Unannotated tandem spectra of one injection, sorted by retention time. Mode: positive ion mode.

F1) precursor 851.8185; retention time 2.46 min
(138.054 16)
(167.035 19)
(168.067 9)
(204.086 100)
(229.154 32)
(230.143 9)
(274.055 15)
(274.090 95)
(275.099 13)
(292.101 39)
(366.139 48)
(367.149 9)
(555.209 9)
(657.239 11)

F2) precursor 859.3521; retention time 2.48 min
(163.059 34)
(168.064 16)
(173.092 27)
(204.085 100)
(205.086 9)
(274.091 23)
(274.140 12)
(325.114 16)
(366.141 42)
(367.141 9)
(528.187 7)
(704.347 42)
(705.333 15)
(706.348 8)

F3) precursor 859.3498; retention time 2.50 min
(145.050 12)
(163.060 62)
(168.063 13)
(173.091 27)
(186.074 10)
(204.085 100)
(325.111 18)
(366.139 53)
(454.215 12)
(528.194 18)
(532.264 13)
(690.245 11)
(704.345 54)
(705.353 21)

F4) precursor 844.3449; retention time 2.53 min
(145.054 14)
(163.061 54)
(173.093 15)
(204.086 100)
(205.090 17)
(295.102 11)
(325.113 9)
(366.139 27)
(454.213 12)
(501.265 12)
(528.191 11)
(532.261 14)
(704.348 55)
(705.349 19)

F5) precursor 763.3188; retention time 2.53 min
(145.048 12)
(163.058 20)
(168.065 8)
(173.093 30)
(186.077 12)
(204.086 100)
(205.090 7)
(295.101 13)
(366.139 17)
(501.268 9)
(528.203 8)
(532.259 10)
(704.344 36)
(705.358 12)

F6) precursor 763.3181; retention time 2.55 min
(145.052 10)
(163.059 31)
(173.091 27)
(186.072 14)
(204.086 100)
(205.089 11)
(274.137 15)
(366.138 19)
(431.215 8)
(501.259 11)
(502.269 9)
(532.262 12)
(704.346 37)
(705.353 11)

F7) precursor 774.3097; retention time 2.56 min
(127.038 10)
(138.055 17)
(145.048 15)
(163.058 55)
(168.064 24)
(173.090 44)
(186.076 15)
(204.086 100)
(205.089 10)
(274.141 15)
(366.136 19)
(501.266 13)
(532.268 14)
(704.347 50)

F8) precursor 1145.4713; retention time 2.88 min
(233.149 19)
(292.107 7)
(348.145 9)
(366.150 7)
(492.206 8)
(497.211 13)
(497.263 100)
(498.262 28)
(539.283 7)
(659.319 30)
(821.380 12)
(822.375 11)
(983.411 9)
(984.437 8)

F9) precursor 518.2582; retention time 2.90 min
(116.069 10)
(124.040 15)
(130.065 25)
(139.089 7)
(181.097 49)
(184.076 8)
(209.093 45)
(210.095 14)
(213.124 100)
(214.103 9)
(214.123 13)
(280.135 7)
(310.176 39)
(318.095 7)

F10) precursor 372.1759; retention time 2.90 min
(110.071 9)
(130.047 8)
(132.043 100)
(136.061 13)
(146.058 21)
(148.077 8)
(153.109 9)
(162.053 9)
(167.069 8)
(175.080 9)
(178.054 8)
(195.006 13)
(227.119 8)
(241.128 17)

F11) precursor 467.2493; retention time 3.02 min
(113.105 12)
(124.074 12)
(130.064 25)
(142.088 24)
(144.078 12)
(147.043 20)
(155.117 52)
(159.107 12)
(168.073 11)
(183.109 14)
(184.096 11)
(201.122 100)
(202.124 10)
(467.250 10)

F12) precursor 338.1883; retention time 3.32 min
(91.055 10)
(114.102 6)
(119.049 26)
(133.027 9)
(136.052 6)
(145.028 18)
(147.044 31)
(175.038 100)
(176.039 14)
(177.054 24)
(178.059 8)
(179.064 5)
(207.065 64)
(208.067 12)

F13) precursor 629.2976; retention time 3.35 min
(116.067 13)
(172.040 6)
(208.072 8)
(213.122 100)
(214.126 21)
(225.127 6)
(229.158 6)
(234.105 6)
(240.126 6)
(300.135 7)
(381.173 6)
(460.223 13)
(498.163 6)
(539.221 7)

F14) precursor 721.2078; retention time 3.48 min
(151.037 11)
(162.055 79)
(188.031 8)
(190.020 8)
(190.049 100)
(203.077 8)
(208.059 52)
(209.061 9)
(270.079 14)
(334.029 10)
(334.091 28)
(352.099 21)
(493.275 17)
(494.287 9)

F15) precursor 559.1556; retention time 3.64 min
(109.029 4)
(162.055 100)
(163.056 12)
(177.054 7)
(190.050 25)
(191.054 3)
(208.061 19)

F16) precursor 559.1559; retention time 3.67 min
(138.056 4)
(145.047 6)
(147.041 7)
(149.053 4)
(162.054 100)
(163.036 4)
(177.049 9)
(187.141 4)
(190.051 39)
(200.140 5)
(208.061 19)
(221.130 6)
(269.149 6)
(362.201 6)

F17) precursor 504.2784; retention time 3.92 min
(116.073 10)
(120.084 7)
(197.080 9)
(211.151 8)
(228.046 100)
(229.055 6)
(245.163 13)
(256.052 12)
(331.073 12)
(401.256 6)
(416.266 33)
(458.285 8)
(462.271 6)
(504.285 12)

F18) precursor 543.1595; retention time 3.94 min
(146.060 100)
(147.044 4)
(162.053 18)
(174.056 16)
(177.055 4)
(190.048 7)
(192.067 7)
(199.036 4)
(207.066 5)
(208.060 7)
(287.138 5)
(463.185 3)

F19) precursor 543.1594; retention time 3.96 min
(127.040 5)
(128.047 3)
(146.059 100)
(147.041 4)
(147.060 6)
(162.053 18)
(174.055 20)
(175.063 5)
(177.053 4)
(186.107 4)
(190.050 6)
(192.064 13)
(240.096 4)
(246.065 5)

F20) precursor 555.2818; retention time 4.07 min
(116.072 3)
(120.080 4)
(136.039 100)
(137.043 10)
(141.100 3)
(152.105 4)
(160.043 3)
(162.045 4)
(221.121 5)
(265.154 19)
(266.176 4)
(293.145 3)
(307.201 3)
(511.253 6)

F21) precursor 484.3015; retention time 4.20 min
(98.984 6)
(109.103 6)
(110.072 17)
(137.061 11)
(145.027 31)
(147.045 10)
(156.078 22)
(173.126 11)
(177.054 100)
(178.058 13)
(420.285 10)
(438.299 18)
(466.291 13)
(484.299 59)

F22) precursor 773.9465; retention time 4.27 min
(126.023 4)
(337.254 5)
(355.263 5)
(462.268 26)
(463.271 7)
(480.278 100)
(481.279 16)
(482.277 8)
(498.282 19)
(499.296 6)
(500.292 4)
(516.298 6)

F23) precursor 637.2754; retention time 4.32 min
(109.024 5)
(120.079 6)
(145.028 33)
(146.065 7)
(147.045 5)
(165.091 6)
(177.055 100)
(178.062 15)
(195.107 5)
(270.155 5)
(323.014 5)
(323.171 5)
(473.238 7)
(495.295 6)

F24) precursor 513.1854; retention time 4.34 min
(126.021 17)
(145.029 25)
(159.117 4)
(171.116 4)
(177.055 100)
(178.057 11)
(199.144 4)
(208.066 6)
(213.165 5)
(227.144 5)
(227.176 4)
(319.241 6)
(337.251 11)
(462.265 12)

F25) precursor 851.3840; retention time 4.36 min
(145.028 8)
(147.045 7)
(174.054 5)
(177.053 100)
(178.058 13)
(208.058 5)
(235.143 27)
(265.152 71)
(266.157 5)
(291.131 10)
(411.194 34)
(412.196 12)
(441.201 55)
(442.204 22)

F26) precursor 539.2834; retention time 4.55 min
(148.003 100)
(149.999 6)
(337.251 8)
(359.233 12)
(377.244 7)
(395.253 17)
(396.267 7)
(413.268 23)
(414.265 11)
(484.245 28)
(485.248 9)
(502.257 12)
(503.265 10)
(520.279 7)

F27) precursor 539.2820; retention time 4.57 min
(148.004 100)
(227.145 5)
(359.238 7)
(378.250 6)
(395.252 24)
(396.265 7)
(413.265 25)
(414.271 9)
(484.251 30)
(485.250 11)
(502.264 6)
(503.259 6)
(520.276 5)
(521.275 5)

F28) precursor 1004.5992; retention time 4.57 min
(207.062 9)
(208.059 16)
(229.149 31)
(261.110 9)
(261.159 16)
(329.223 11)
(374.241 59)
(375.242 24)
(462.263 19)
(463.267 15)
(489.307 100)
(490.312 16)
(499.284 13)
(538.278 12)

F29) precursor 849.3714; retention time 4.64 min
(147.044 26)
(177.053 100)
(208.061 8)
(282.180 13)
(323.090 37)
(324.095 12)
(326.231 8)
(411.192 28)
(413.275 10)
(439.184 71)
(440.190 30)
(585.218 23)
(587.234 9)
(615.235 19)

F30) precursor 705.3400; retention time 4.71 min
(147.121 5)
(162.054 36)
(177.050 4)
(190.048 18)
(191.057 4)
(208.059 100)
(209.062 7)
(330.069 4)
(337.250 5)
(338.259 5)
(355.263 9)
(462.267 10)
(480.272 12)
(481.286 5)

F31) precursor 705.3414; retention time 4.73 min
(126.022 12)
(146.057 5)
(162.033 6)
(162.054 40)
(165.095 7)
(177.055 6)
(190.048 31)
(207.063 7)
(208.061 100)
(331.081 6)
(377.203 7)
(462.271 8)
(464.270 7)
(512.284 6)

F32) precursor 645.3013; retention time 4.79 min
(145.030 14)
(147.039 16)
(177.054 100)
(178.060 13)
(181.049 16)
(191.072 22)
(234.112 34)
(322.210 37)
(395.301 14)
(450.240 15)
(468.240 26)
(480.248 26)
(498.262 38)
(499.269 20)

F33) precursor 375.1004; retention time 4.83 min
(93.071 6)
(107.047 3)
(110.069 6)
(119.089 3)
(146.055 4)
(182.056 11)
(184.071 4)
(194.058 9)
(201.088 4)
(215.146 4)
(228.047 100)
(229.054 14)
(230.052 6)
(238.055 4)

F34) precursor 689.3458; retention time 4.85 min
(104.109 6)
(126.022 35)
(128.015 6)
(146.059 70)
(147.068 15)
(174.054 37)
(175.060 9)
(184.073 13)
(192.064 100)
(193.065 9)
(263.140 9)
(355.265 7)
(462.254 11)
(480.273 31)

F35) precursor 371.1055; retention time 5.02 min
(86.058 4)
(95.069 5)
(116.071 6)
(117.070 4)
(119.080 4)
(139.040 5)
(150.133 7)
(182.057 6)
(194.056 6)
(198.188 4)
(228.048 100)
(229.051 24)
(256.044 8)
(322.114 5)

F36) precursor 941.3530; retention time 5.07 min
(201.124 100)
(202.122 9)
(229.119 51)
(229.152 8)
(234.121 13)
(262.117 8)
(276.215 7)
(343.164 41)
(344.174 16)
(476.173 12)
(490.229 21)
(491.246 6)
(864.679 7)
(938.572 7)

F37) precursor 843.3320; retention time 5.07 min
(135.032 7)
(145.029 15)
(173.063 7)
(177.054 100)
(178.061 17)
(190.051 10)
(209.082 11)
(213.058 8)
(291.139 11)
(335.087 9)
(352.104 7)
(353.099 9)
(367.120 34)
(368.122 18)

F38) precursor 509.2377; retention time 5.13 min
(103.054 6)
(116.069 12)
(120.079 7)
(135.111 6)
(151.075 100)
(152.082 21)
(153.063 12)
(171.115 7)
(177.064 6)
(183.107 7)
(185.128 6)
(191.107 33)
(217.083 6)
(220.144 29)

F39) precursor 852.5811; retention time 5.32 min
(84.080 3)
(177.051 6)
(229.154 11)
(246.148 7)
(359.233 5)
(361.181 3)
(361.284 87)
(362.286 13)
(363.287 4)
(365.313 9)
(379.294 100)
(380.296 27)
(496.261 5)
(496.296 3)

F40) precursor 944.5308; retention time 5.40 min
(129.057 11)
(141.017 17)
(163.058 9)
(189.165 9)
(203.176 15)
(217.194 10)
(305.087 12)
(309.113 10)
(405.351 12)
(423.360 76)
(424.365 22)
(441.371 100)
(442.375 29)
(599.396 13)

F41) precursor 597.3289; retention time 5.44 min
(116.071 15)
(210.089 52)
(211.091 5)
(228.102 12)
(232.174 5)
(238.084 100)
(239.089 23)
(251.174 6)
(256.094 28)
(257.097 7)
(323.175 29)
(324.180 7)
(351.169 22)
(369.177 7)

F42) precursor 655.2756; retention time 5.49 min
(119.104 6)
(129.091 6)
(136.068 6)
(141.019 10)
(147.036 6)
(159.116 7)
(161.134 6)
(163.145 6)
(165.094 17)
(385.348 7)
(461.267 11)
(479.278 7)
(537.256 6)
(655.271 100)

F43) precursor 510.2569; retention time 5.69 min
(91.053 11)
(138.051 39)
(154.086 7)
(170.105 10)
(187.038 9)
(251.135 18)
(252.139 10)
(254.114 13)
(300.122 29)
(367.200 22)
(368.190 9)
(413.204 67)
(414.199 23)
(510.253 100)

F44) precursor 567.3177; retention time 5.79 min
(116.071 6)
(151.074 26)
(175.073 4)
(177.053 4)
(191.106 18)
(198.090 68)
(199.092 10)
(226.084 100)
(227.089 18)
(228.092 4)
(229.156 12)
(291.085 4)
(311.173 4)
(339.167 10)

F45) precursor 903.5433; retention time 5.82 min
(145.094 6)
(177.052 9)
(183.146 7)
(209.080 14)
(217.130 7)
(222.946 5)
(263.092 6)
(352.118 6)
(399.323 6)
(417.323 11)
(532.344 5)
(589.303 100)
(590.301 54)
(591.314 11)

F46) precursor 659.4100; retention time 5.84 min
(107.087 8)
(111.114 7)
(147.111 11)
(179.113 7)
(195.134 8)
(201.117 7)
(204.135 10)
(209.107 6)
(245.221 7)
(249.152 7)
(481.323 7)
(483.348 7)
(657.325 7)
(659.412 100)

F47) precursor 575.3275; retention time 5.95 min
(95.084 5)
(116.072 10)
(141.020 5)
(158.095 7)
(172.116 11)
(189.163 7)
(206.103 9)
(229.149 8)
(271.180 100)
(272.185 13)
(299.174 36)
(300.178 9)
(319.183 27)
(399.249 11)

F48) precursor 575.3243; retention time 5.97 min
(117.071 5)
(124.114 5)
(158.095 12)
(172.111 6)
(206.100 6)
(207.101 5)
(271.180 100)
(272.183 15)
(299.175 26)
(300.179 9)
(319.183 20)
(320.182 7)
(399.246 20)
(400.256 7)

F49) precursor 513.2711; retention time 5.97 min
(123.043 100)
(137.058 16)
(147.043 41)
(161.054 13)
(163.075 19)
(189.055 20)
(277.211 22)
(305.211 100)
(306.214 16)
(329.214 19)
(337.228 19)
(353.212 16)
(370.205 17)
(381.207 16)

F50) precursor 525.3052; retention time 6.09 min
(112.047 4)
(137.096 4)
(184.075 100)
(185.051 5)
(185.080 15)
(187.117 5)
(236.106 5)
(245.187 4)
(269.129 4)
(269.161 42)
(270.166 7)
(271.177 4)
(297.144 4)
(332.281 4)

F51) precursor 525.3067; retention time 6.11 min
(88.042 6)
(129.076 6)
(145.098 10)
(180.102 7)
(184.075 100)
(185.081 22)
(185.133 6)
(235.093 7)
(267.139 6)
(269.165 30)
(297.163 13)
(315.110 6)
(317.185 6)
(361.230 8)

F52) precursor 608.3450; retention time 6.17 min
(109.099 6)
(123.116 9)
(137.089 6)
(141.016 9)
(165.091 100)
(167.067 15)
(177.086 6)
(205.119 6)
(211.146 6)
(255.210 7)
(269.182 7)
(381.310 5)
(417.337 10)
(431.309 6)

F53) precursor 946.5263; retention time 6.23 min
(229.151 51)
(263.138 100)
(315.172 57)
(412.221 72)
(456.249 34)
(462.238 91)
(463.240 46)
(525.311 55)
(541.334 43)
(569.330 89)
(577.303 90)
(716.399 86)
(717.403 46)
(831.465 44)

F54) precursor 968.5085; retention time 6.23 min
(133.060 4)
(143.119 5)
(195.126 4)
(359.216 4)
(375.226 3)
(395.366 4)
(430.395 4)
(521.272 5)
(555.241 3)
(595.299 4)
(619.371 4)
(925.501 3)
(966.565 4)
(968.510 100)

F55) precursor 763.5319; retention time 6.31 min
(391.245 29)
(393.261 100)
(394.266 25)
(395.269 4)

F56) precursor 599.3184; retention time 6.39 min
(98.983 8)
(107.083 10)
(109.032 7)
(109.099 9)
(155.010 9)
(173.023 6)
(199.025 9)
(265.246 10)
(317.064 6)
(339.292 100)
(340.289 36)
(423.232 6)
(423.301 14)
(476.329 6)

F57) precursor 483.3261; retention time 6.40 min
(86.095 4)
(98.060 4)
(104.107 45)
(105.111 3)
(124.998 6)
(184.073 100)
(185.077 7)
(206.099 3)
(299.249 3)
(300.258 3)
(308.292 34)
(309.299 14)
(310.303 5)
(465.324 3)

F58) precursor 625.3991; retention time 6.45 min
(137.057 6)
(165.089 6)
(166.093 5)
(175.077 8)
(217.081 5)
(373.971 6)
(393.969 7)
(413.341 7)
(475.994 5)
(477.976 6)
(478.002 6)
(540.001 13)
(622.033 100)
(623.039 36)

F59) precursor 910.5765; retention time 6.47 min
(104.106 34)
(151.075 5)
(293.255 6)
(483.249 28)
(520.334 16)
(542.252 8)
(542.319 100)
(543.266 8)
(543.323 37)
(544.324 15)
(561.297 5)
(566.273 5)

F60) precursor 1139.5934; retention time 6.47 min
(104.108 4)
(147.045 4)
(184.070 11)
(279.169 4)
(520.228 6)
(520.266 4)
(520.337 100)
(521.340 23)
(522.335 4)
(542.269 5)
(542.320 25)
(543.320 9)
(586.276 3)
(608.446 3)

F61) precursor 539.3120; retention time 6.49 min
(104.107 94)
(123.043 7)
(146.985 12)
(148.043 6)
(333.244 20)
(347.291 21)
(357.242 8)
(365.265 11)
(365.292 17)
(366.305 11)
(409.228 8)
(483.185 7)
(483.245 100)
(484.253 8)

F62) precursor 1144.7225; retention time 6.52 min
(104.107 7)
(181.098 6)
(365.298 5)
(428.389 5)
(431.259 6)
(502.344 6)
(520.338 100)
(521.341 29)
(522.308 6)
(522.338 8)
(542.332 9)
(563.236 5)
(563.321 13)
(600.280 6)

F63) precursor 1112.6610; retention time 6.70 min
(104.105 6)
(478.350 4)
(496.338 100)
(497.340 28)
(498.340 7)
(499.335 3)
(518.318 22)
(519.326 5)

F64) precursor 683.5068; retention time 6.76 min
(183.079 1)
(184.077 1)
(192.111 1)
(217.032 1)
(279.152 1)
(280.236 4)
(281.234 2)
(314.203 1)
(359.327 1)
(394.262 1)
(426.041 1)
(452.711 1)
(681.455 2)
(683.506 100)

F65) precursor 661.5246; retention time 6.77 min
(123.119 9)
(137.135 6)
(179.138 6)
(209.154 7)
(223.168 6)
(243.203 7)
(261.216 20)
(262.222 6)
(279.229 100)
(280.232 20)
(297.239 20)
(298.247 7)
(485.359 13)
(486.366 10)

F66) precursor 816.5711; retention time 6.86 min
(104.106 31)
(146.983 5)
(165.091 5)
(184.076 4)
(326.185 4)
(423.267 4)
(430.136 4)
(485.257 29)
(486.265 8)
(544.179 4)
(544.337 100)
(545.340 29)
(546.331 8)
(601.312 4)

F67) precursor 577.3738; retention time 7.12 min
(121.066 11)
(137.059 100)
(145.097 11)
(151.075 12)
(161.061 18)
(177.092 85)
(178.092 28)
(203.069 34)
(233.081 19)
(259.059 12)
(277.065 12)
(278.071 12)
(385.352 11)
(466.333 28)

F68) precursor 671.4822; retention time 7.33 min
(105.066 5)
(133.103 5)
(151.072 14)
(175.069 6)
(179.100 4)
(179.994 6)
(187.034 4)
(203.106 5)
(319.184 4)
(319.222 100)
(320.226 12)
(321.229 7)
(375.244 26)
(376.248 11)

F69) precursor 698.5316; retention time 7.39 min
(346.271 100)
(347.220 15)
(347.276 25)
(375.247 20)

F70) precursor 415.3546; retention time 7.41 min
(95.074 6)
(109.081 6)
(119.060 6)
(123.079 11)
(151.023 5)
(151.073 100)
(152.081 13)
(159.054 5)
(177.062 5)
(191.104 30)

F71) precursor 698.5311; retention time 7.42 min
(133.087 6)
(157.105 7)
(173.109 9)
(275.169 11)
(306.276 6)
(307.281 10)
(346.268 100)
(347.222 32)
(347.272 19)
(348.215 18)
(375.252 36)
(554.417 7)
(633.329 9)
(695.502 22)

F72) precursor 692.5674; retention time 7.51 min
(107.083 4)
(159.120 5)
(179.138 5)
(243.209 7)
(261.222 11)
(262.227 6)
(279.231 100)
(280.235 9)
(297.246 21)
(311.258 9)
(329.269 11)
(330.264 5)
(347.284 6)
(690.488 5)

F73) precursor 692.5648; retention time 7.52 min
(109.100 6)
(137.128 12)
(155.102 8)
(159.115 7)
(163.141 6)
(178.168 7)
(230.149 7)
(261.219 14)
(279.231 100)
(280.231 23)
(297.241 36)
(311.262 13)
(329.266 6)
(330.270 7)

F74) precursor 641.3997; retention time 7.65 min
(141.019 14)
(165.090 100)
(166.094 13)
(184.080 6)
(199.020 8)
(217.066 6)
(333.240 65)
(341.104 7)
(465.373 21)
(466.375 25)
(469.356 9)
(469.384 11)
(494.275 8)
(641.409 9)

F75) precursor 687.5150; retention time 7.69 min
(121.100 4)
(132.089 3)
(149.132 4)
(167.100 4)
(195.138 4)
(291.235 4)
(311.185 6)
(330.064 4)
(333.238 100)
(334.243 24)
(335.221 4)
(360.178 3)
(377.265 52)
(378.268 10)

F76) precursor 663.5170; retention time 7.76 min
(188.069 4)
(303.228 4)
(309.125 4)
(309.238 59)
(310.242 11)
(353.221 4)
(377.263 100)
(378.273 28)
(547.434 4)
(549.307 4)
(660.423 4)
(661.417 5)
(661.478 6)
(661.599 4)

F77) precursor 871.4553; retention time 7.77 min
(137.138 4)
(147.099 4)
(162.908 22)
(163.908 5)
(244.137 7)
(377.264 100)
(378.272 21)
(379.074 3)
(484.263 4)
(518.293 5)
(519.321 4)
(520.227 3)
(603.343 3)
(619.438 4)

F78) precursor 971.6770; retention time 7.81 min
(151.116 4)
(192.146 5)
(199.020 100)
(200.022 7)
(222.187 5)
(287.124 5)
(377.264 26)
(378.271 7)
(459.381 8)
(484.094 4)
(521.321 5)
(617.400 32)
(618.401 26)
(619.423 7)

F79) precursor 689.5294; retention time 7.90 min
(144.121 8)
(277.226 8)
(282.286 9)
(309.240 11)
(331.222 8)
(332.223 12)
(333.237 8)
(335.254 42)
(337.256 10)
(341.106 8)
(363.217 8)
(377.265 100)
(378.267 13)
(687.416 9)

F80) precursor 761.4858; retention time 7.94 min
(120.056 3)
(184.073 13)
(196.099 3)
(201.168 3)
(231.127 4)
(364.272 4)
(378.266 3)
(381.281 3)
(404.279 3)
(665.440 3)
(717.447 3)
(717.485 3)
(758.507 3)
(761.480 100)

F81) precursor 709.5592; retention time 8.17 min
(103.075 4)
(238.087 3)
(301.200 3)
(353.263 100)
(354.269 15)
(377.270 11)
(378.281 4)
(379.219 5)
(379.279 94)
(380.280 23)
(381.194 4)
(395.286 3)
(536.400 4)
(573.372 4)

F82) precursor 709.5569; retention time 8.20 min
(184.077 4)
(203.119 3)
(349.204 4)
(351.262 3)
(353.214 6)
(353.264 100)
(354.221 4)
(354.269 12)
(379.235 5)
(379.281 60)
(380.288 15)

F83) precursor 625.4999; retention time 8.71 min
(125.098 3)
(147.115 4)
(261.225 4)
(351.949 3)
(393.876 4)
(393.973 5)
(416.971 3)
(477.982 6)
(539.995 12)
(557.998 3)
(622.028 100)
(623.035 29)

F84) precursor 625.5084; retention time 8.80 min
(140.008 5)
(147.107 6)
(245.926 5)
(298.108 5)
(393.962 5)
(413.989 7)
(477.991 10)
(540.008 8)
(558.014 6)
(559.025 6)
(621.960 9)
(622.030 100)
(623.035 32)
(623.411 5)

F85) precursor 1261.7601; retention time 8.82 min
(144.066 5)
(147.102 5)
(204.086 18)
(205.085 6)
(366.137 100)
(367.143 15)
(368.137 5)
(572.550 6)

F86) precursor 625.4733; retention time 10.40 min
(95.076 4)
(98.106 3)
(203.960 3)
(220.135 3)
(262.149 6)
(270.955 4)
(465.199 4)
(477.989 5)
(540.010 13)
(541.008 5)
(557.977 4)
(621.949 4)
(622.031 100)
(623.033 28)

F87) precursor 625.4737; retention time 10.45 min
(289.942 8)
(337.275 6)
(360.233 6)
(393.962 8)
(415.956 11)
(455.989 8)
(477.990 7)
(478.979 11)
(540.005 30)
(558.011 21)
(621.972 14)
(622.025 100)
(623.035 32)
(625.474 15)

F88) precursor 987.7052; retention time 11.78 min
(99.081 11)
(157.122 5)
(232.907 5)
(233.167 8)
(302.201 6)
(319.145 7)
(326.331 7)
(326.377 100)
(327.386 19)
(389.266 7)
(446.274 5)
(603.422 6)
(621.437 8)
(679.460 7)

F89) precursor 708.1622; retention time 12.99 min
(117.093 23)
(157.120 17)
(186.122 36)
(215.144 18)
(248.831 15)
(273.189 26)
(409.759 17)
(438.286 18)
(447.291 29)
(505.330 14)
(563.374 16)
(679.453 17)
(706.159 67)
(706.481 100)

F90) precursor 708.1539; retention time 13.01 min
(186.121 32)
(215.140 32)
(233.171 41)
(273.191 37)
(291.209 22)
(313.194 27)
(380.238 16)
(389.251 28)
(438.290 18)
(447.295 34)
(563.375 30)
(679.475 18)
(706.148 83)
(706.487 100)

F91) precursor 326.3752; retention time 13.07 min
(184.207 12)
(186.221 98)
(187.227 11)
(326.375 100)

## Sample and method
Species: Mus musculus
Instrument: maXis
Preparation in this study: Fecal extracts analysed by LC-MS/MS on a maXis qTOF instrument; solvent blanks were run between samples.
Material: feces
Treatment: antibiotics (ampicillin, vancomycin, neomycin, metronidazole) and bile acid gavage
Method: maXis qTOF, LC-MS/MS
Time: 48 hours
Data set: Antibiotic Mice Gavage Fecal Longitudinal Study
